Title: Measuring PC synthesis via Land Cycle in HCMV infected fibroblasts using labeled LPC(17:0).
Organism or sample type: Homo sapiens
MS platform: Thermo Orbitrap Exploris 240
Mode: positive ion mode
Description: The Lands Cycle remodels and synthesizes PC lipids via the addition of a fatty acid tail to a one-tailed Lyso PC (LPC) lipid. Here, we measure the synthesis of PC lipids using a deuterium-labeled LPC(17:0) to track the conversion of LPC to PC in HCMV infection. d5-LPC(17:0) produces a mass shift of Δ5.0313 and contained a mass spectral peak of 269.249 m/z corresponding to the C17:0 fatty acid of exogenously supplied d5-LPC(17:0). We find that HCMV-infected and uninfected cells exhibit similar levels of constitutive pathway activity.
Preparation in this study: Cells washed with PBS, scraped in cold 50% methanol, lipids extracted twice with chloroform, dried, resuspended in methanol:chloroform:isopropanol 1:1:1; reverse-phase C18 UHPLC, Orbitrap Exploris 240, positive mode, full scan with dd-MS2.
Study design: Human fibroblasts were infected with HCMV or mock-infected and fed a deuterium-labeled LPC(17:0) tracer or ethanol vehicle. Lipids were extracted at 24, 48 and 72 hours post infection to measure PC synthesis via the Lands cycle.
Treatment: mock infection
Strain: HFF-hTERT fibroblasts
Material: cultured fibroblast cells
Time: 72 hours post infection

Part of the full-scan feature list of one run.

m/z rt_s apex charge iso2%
698.4365 301 8.7e4 1 -
572.4365 301 8.4e4 - -
614.4835 301 6.8e4 - -
285.0096 301 5.9e4 - -
519.2614 301 5.8e4 - -
664.4180 301 5.8e4 - -
724.4092 302 1.9e5 - -
570.4574 302 8.7e4 - -
314.3053 302 7.5e4 - -
497.2789 302 6.7e4 - -
471.2376 302 5.7e4 - -
694.4646 303 2.1e5 - -
892.5599 303 1.6e5 1 -
540.4469 303 1.1e5 - -
533.5015 303 9.3e4 - -
675.2603 303 5.9e4 - -
730.4627 303 5.4e4 - -
738.4251 303 7.9e5 1 13
659.2868 303 3.8e5 1 -
674.4385 303 1.5e5 1 -
668.4495 303 1.0e5 - -
696.3779 303 9.9e4 - -
532.3393 303 8.1e4 - -
666.4336 303 7.1e4 - -
464.3134 303 7.0e4 - -
508.3760 304 1.4e5 - -
551.3707 304 1.1e5 - -
580.3606 304 7.3e4 - -
725.4125 304 6.6e4 - -
622.4074 305 3.1e5 1 -
374.3628 305 2.6e5 1 -
354.3366 305 1.4e5 - -
539.5508 305 1.4e5 - -
326.3052 305 1.4e5 - -
726.4909 305 1.3e5 - -
701.5219 305 5.6e4 - -
482.3240 306 5.8e5 1 -
336.3261 306 1.3e5 - -
376.3186 306 8.7e4 - -
496.4207 306 6.0e4 - -
504.3059 307 3.9e5 1 -
397.3312 307 2.3e5 1 -
614.5350 308 7.8e5 1 8
526.2878 308 2.2e5 1 -
600.5195 308 1.7e5 1 -
572.4881 308 9.9e4 1 -
560.3344 308 9.8e4 - -
452.3945 308 8.1e4 - -
582.3163 308 6.4e4 - -
418.3141 308 5.4e4 - -
294.2790 308 5.4e4 - -
374.3072 308 2.6e5 1 -
401.2445 308 2.5e5 1 -
423.2696 308 1.2e5 - -
357.2806 308 1.0e5 - -
683.5425 308 8.3e4 - -
378.2662 308 7.1e4 - -
684.5458 308 6.3e4 - -
612.5195 308 5.9e4 - -
331.2842 309 6.8e5 1 -
379.2625 309 2.4e5 1 -
239.2369 309 1.1e5 - -
457.3287 309 9.7e4 - -
400.2480 309 8.3e4 - -
506.3600 309 8.0e4 - -
688.4541 309 6.9e4 - -
373.3107 309 6.9e4 - -
606.4727 309 5.5e4 - -
686.5407 309 5.4e4 1 -
546.3528 310 4.4e5 1 -
257.2474 310 1.5e5 1 -
268.2634 310 1.2e5 - -
565.5664 310 1.2e5 1 -
369.2401 310 1.0e5 - -
341.2686 310 8.5e4 - -
695.4681 310 7.9e4 - -
417.3363 310 7.5e4 - -
602.3814 310 6.4e4 - -
537.5352 311 1.7e5 1 -
247.2420 311 1.7e5 - -
397.2732 311 7.9e4 - -
422.2732 311 5.8e4 - -
265.2525 312 4.3e5 1 -
680.4491 312 2.7e5 1 -
752.5065 312 1.3e5 1 -
751.5587 312 7.3e4 - -
304.2610 313 6.1e5 1 -
563.5507 313 2.3e5 1 -
702.4698 313 1.3e5 1 -
286.3014 313 1.2e5 - -
682.4649 313 1.4e5 1 -
560.4154 313 6.3e4 - -
396.3473 313 6.2e4 - -
434.3393 313 6.1e4 - -
720.4806 313 5.4e4 1 -
704.4855 314 4.2e5 1 13
343.1692 315 9.4e4 1 -
621.3099 315 8.8e4 1 -
550.3866 316 2.3e5 1 -
440.4099 316 6.7e4 - -
660.4683 316 6.7e4 - -
554.4624 316 6.2e4 - -
374.2900 317 8.5e4 - -
270.2791 317 2.5e5 1 -
706.4649 317 1.7e5 1 -
726.4910 317 1.5e5 1 -
703.5380 317 1.4e5 1 -
415.1441 317 8.4e4 1 -
429.0887 317 7.3e4 - -
708.4808 318 9.5e4 1 -
492.4621 318 6.4e4 - -
703.5073 318 5.3e4 - -
391.3418 319 4.1e5 1 -
410.3629 319 7.8e4 - -
408.3684 319 7.0e4 - -
664.4546 320 4.2e5 1 9
718.4626 320 6.0e4 - -
681.4939 320 5.8e4 2 -
678.4699 321 7.1e5 1 10
696.4805 321 7.0e5 1 9
659.4811 321 9.0e4 2 -
714.4700 321 8.6e4 1 -
622.5149 321 8.1e4 1 -
466.3291 322 1.2e5 1 -
674.4835 322 1.2e5 1 -
439.3203 322 9.9e4 1 -
570.3999 322 7.7e4 - -
378.3091 322 6.4e4 - -
575.3552 322 6.2e4 - -
488.3111 322 5.8e4 - -
628.1944 322 1.5e5 1 27
383.3131 322 1.1e5 1 -
637.4680 322 7.9e4 2 -
473.4313 322 5.7e4 - -
487.4468 323 2.2e5 1 -
615.4550 323 1.0e5 2 -
408.3084 323 6.2e4 - -
774.5360 323 5.3e4 - -
398.3628 324 2.5e5 - -
369.3474 324 1.2e5 1 -
367.2817 324 9.5e4 - -
327.2893 324 8.0e4 - -
439.3392 325 1.6e5 1 30
419.2369 325 1.4e5 1 -
593.4420 325 8.7e4 2 -
417.3575 325 8.3e4 - -
722.4961 326 4.5e5 1 10
635.3300 326 7.6e4 1 -
420.3448 326 6.4e4 - -
523.3602 326 5.6e4 - -
455.3342 326 2.8e5 1 -
690.4699 326 2.3e5 1 -
571.4289 326 9.0e4 2 -
228.9647 326 8.1e4 - -
328.3209 326 7.2e4 - -
298.3103 326 6.2e4 - -
372.3472 327 3.0e5 1 -
311.2944 327 2.1e5 - -
415.3418 327 1.4e5 1 -
399.3662 327 7.8e4 - -
380.3523 327 7.3e4 - -
296.2947 328 1.3e5 1 -
788.5510 328 7.6e4 1 -
549.4158 328 7.3e4 - -
888.6028 328 6.6e4 - -
740.4853 328 5.8e4 - -
337.2712 330 2.2e5 1 -
487.4468 330 1.7e5 - -
417.3364 330 8.2e4 - -
363.2529 330 5.7e4 - -
317.3049 331 2.1e5 1 -
537.1916 331 1.2e5 - -
530.4203 331 8.7e4 1 -
483.3467 332 1.3e5 - -
505.3897 332 6.4e4 - -
315.2317 332 5.7e4 - -
394.3526 332 5.5e4 - -
567.5820 333 4.2e5 1 -
539.5508 333 1.8e5 1 -
902.6186 333 9.1e4 - -
226.2529 333 8.2e4 - -
589.5638 333 5.4e4 - -
709.5928 334 1.7e5 1 -
706.5013 334 9.8e4 - -
662.5001 334 9.4e4 1 -
508.3759 334 9.1e4 - -
676.4541 335 2.0e5 - -
355.2519 335 1.5e5 - -
551.4345 335 1.2e5 - -
431.1690 335 1.2e5 - -
641.4036 335 1.0e5 - -
363.1817 335 1.0e5 - -
499.1565 335 7.4e4 - -
812.5864 335 5.9e4 - -
295.1943 336 1.9e5 - -
313.2048 336 8.3e4 - -
301.2113 336 6.8e4 - -
484.3501 336 5.3e4 - -
365.3025 336 7.0e5 1 -
343.3205 336 3.3e5 1 -
664.5845 336 1.5e5 1 -
653.5022 336 1.2e5 - -
443.3889 336 1.1e5 - -
213.1848 336 9.2e4 - -
693.6130 336 9.1e4 1 -
439.2562 336 8.7e4 - -
465.3162 336 7.3e4 - -
747.5904 337 7.9e5 1 -
401.3420 337 7.9e5 1 81
376.3421 337 7.4e5 1 -
385.3120 337 7.1e5 1 -
425.3044 337 6.3e5 1 -
765.6006 337 6.0e5 1 -
397.2714 337 5.9e5 1 -
741.6392 337 5.5e5 - -
460.4359 337 5.5e5 1 -
406.2975 337 4.8e5 1 91
825.7324 337 4.3e5 - -
450.3044 337 3.7e5 1 53
773.5866 337 3.6e5 1 -
444.3854 337 3.6e5 1 -
449.3408 337 3.1e5 1 -
209.1172 337 3.1e5 - -
798.7164 337 3.0e5 1 -
469.3113 337 2.9e5 - -
812.7130 337 2.8e5 1 -
423.2142 337 2.6e5 1 -
443.2678 337 2.6e5 1 17
769.5721 337 2.6e5 - -
249.2576 337 2.5e5 - -
772.5908 337 2.5e5 - -
784.6818 337 2.2e5 1 -
688.4989 337 2.2e5 1 -
421.3095 337 2.1e5 1 -
714.6223 337 2.1e5 1 -
552.4021 337 2.1e5 1 -
746.5943 337 1.8e5 - -
423.2678 337 1.7e5 1 -
852.7245 337 1.7e5 - -
495.3077 337 1.5e5 - -
494.3113 337 1.3e5 - -
791.5970 337 1.2e5 - -
429.3187 337 1.2e5 - -
500.4479 337 1.2e5 - -
399.3267 337 1.1e5 - -
718.5008 337 1.1e5 1 -
299.2943 337 9.7e4 - -
327.3258 337 9.7e4 - -
824.7133 337 9.3e4 - -
719.5780 337 9.1e4 - -
809.6083 337 9.1e4 - -
427.2902 337 8.8e4 - -
445.3490 337 8.7e4 - -
384.3280 337 8.4e4 - -
311.1794 337 8.3e4 - -
732.5166 337 8.1e4 - -
386.3435 337 8.0e4 - -
504.4428 337 7.5e4 - -
798.6985 337 7.5e4 - -
721.4894 337 7.2e4 - -
774.5268 337 5.5e4 - -
771.5734 338 7.4e5 1 -
767.6345 338 6.1e5 1 -
486.4323 338 4.0e5 1 -
446.3454 338 3.4e5 1 -
416.3540 338 3.1e5 1 -
428.2794 338 2.5e5 1 64
449.2848 338 2.3e5 - -
537.1914 338 2.2e5 1 -
468.3149 338 2.1e5 - -
384.3155 338 2.0e5 1 71
764.6044 338 1.9e5 - -
424.3079 338 1.7e5 - -
296.2947 338 1.5e5 - -
473.2827 338 1.2e5 - -
485.4358 338 1.2e5 - -
517.2894 338 1.1e5 - -
415.3577 338 1.1e5 - -
516.2931 338 1.0e5 - -
466.2749 338 9.1e4 - -
692.4855 338 8.8e4 - -
533.2372 338 8.8e4 - -
660.4887 338 8.6e4 - -
363.1566 338 8.3e4 - -
511.2553 338 8.0e4 - -
693.4541 338 7.9e4 - -
363.2530 338 7.7e4 - -
723.6100 338 7.5e4 - -
258.2701 338 7.5e4 - -
436.3548 338 7.2e4 - -
528.4791 338 7.0e4 - -
367.3359 338 6.6e4 - -
495.4144 338 6.3e4 - -
710.4961 338 6.2e4 - -
700.2516 338 5.8e4 - -
613.1805 338 5.7e4 - -
437.3237 338 5.6e4 - -
565.2501 338 5.5e4 - -
441.3727 339 1.7e5 1 -
465.2497 339 1.5e5 - -
492.4257 339 1.0e5 - -
472.2860 339 8.9e4 - -
812.7312 339 6.2e4 - -
332.2923 339 5.9e4 - -
298.3104 340 1.2e5 - -
677.5819 340 1.1e5 1 -
816.6394 340 8.2e4 - -
702.2129 340 3.0e5 1 33
750.5270 340 1.8e5 1 -
642.3420 340 5.6e4 - -
825.6763 341 7.6e5 1 12
578.4178 341 1.4e5 - -
772.6133 341 7.7e4 - -
681.4544 341 5.4e4 - -
342.3365 342 1.3e5 - -
486.4152 342 5.4e4 - -
402.3214 343 5.3e5 1 -
724.5117 343 1.6e5 1 -
407.2768 343 7.7e4 - -
732.5525 343 6.0e4 - -
394.3468 344 1.6e5 1 -
749.5797 344 5.8e4 1 -
738.4890 344 5.8e4 - -
441.3550 345 2.4e5 - -
439.3569 345 7.5e4 - -
419.3729 345 7.2e4 - -
883.7178 345 5.9e5 1 17
423.3233 345 2.3e5 1 -
616.4627 345 1.7e5 1 -
491.4571 345 9.8e4 - -
796.0242 345 6.3e4 - -
336.3261 347 2.0e5 1 -
494.3605 347 9.3e4 1 -
516.3424 347 5.7e4 - -
1151.7029 347 5.6e4 1 -
674.5044 348 1.8e5 1 -
471.3842 348 6.1e4 - -
941.7600 349 3.2e5 1 14
240.2686 349 9.9e4 - -
325.3101 349 6.5e4 - -
441.3338 350 1.1e5 1 -
324.3260 350 6.0e4 - -
999.8018 351 1.8e5 1 23
519.4883 352 1.4e5 - -
500.4049 352 7.1e4 - -
429.2400 353 4.8e5 1 -
209.1172 353 2.9e5 - -
298.3104 353 1.4e5 - -
326.3416 353 9.5e4 - -
436.3426 353 6.8e4 - -
481.2536 353 6.1e4 - -
540.5349 353 5.4e4 - -
1169.7139 354 5.0e5 1 26
798.5868 354 4.9e5 1 21
464.3733 354 4.9e5 1 -
490.3890 354 4.6e5 1 -
435.3216 354 4.0e5 1 11
722.5325 354 3.7e5 1 9
1191.6963 354 2.9e5 1 29
261.1484 354 1.8e5 - -
783.5732 354 1.3e5 - -
1057.8437 354 1.1e5 - -
737.6244 354 1.0e5 1 -
537.1914 354 9.9e4 - -
529.4257 354 8.7e4 - -
422.3264 354 7.1e4 - -
509.5038 354 6.2e4 - -
700.8849 354 1.5e5 2 -
259.1902 354 1.4e5 - -
814.6027 354 1.3e5 1 -
630.4489 354 1.1e5 - -
758.5322 354 9.1e4 - -
288.9219 354 6.2e4 - -
472.4359 355 5.2e5 1 -
1356.7997 355 3.5e5 1 -
393.2975 355 2.7e5 1 -
401.3414 355 2.3e5 1 -
1378.7819 355 2.2e5 1 -
810.5271 355 1.0e5 - -
365.3025 355 9.7e4 - -
819.5580 355 8.8e4 - -
383.3308 355 8.5e4 - -
458.4202 355 8.4e4 - -
419.2621 355 8.4e4 - -
353.3202 355 7.9e4 - -
397.2916 355 6.2e4 - -
345.3362 356 3.3e5 - -
571.3966 356 2.9e5 1 -
757.5943 356 1.4e5 - -
815.4822 356 9.8e4 - -
711.8757 356 7.3e4 - -
776.2315 357 3.8e5 1 33
369.3515 357 9.8e4 - -
566.4415 357 8.8e4 - -
546.4880 357 8.0e4 - -
474.3789 357 6.9e4 - -
564.4022 357 6.4e4 - -
1197.6832 358 4.9e5 1 24
795.6660 358 2.8e5 1 -
599.3461 358 2.3e5 2 -
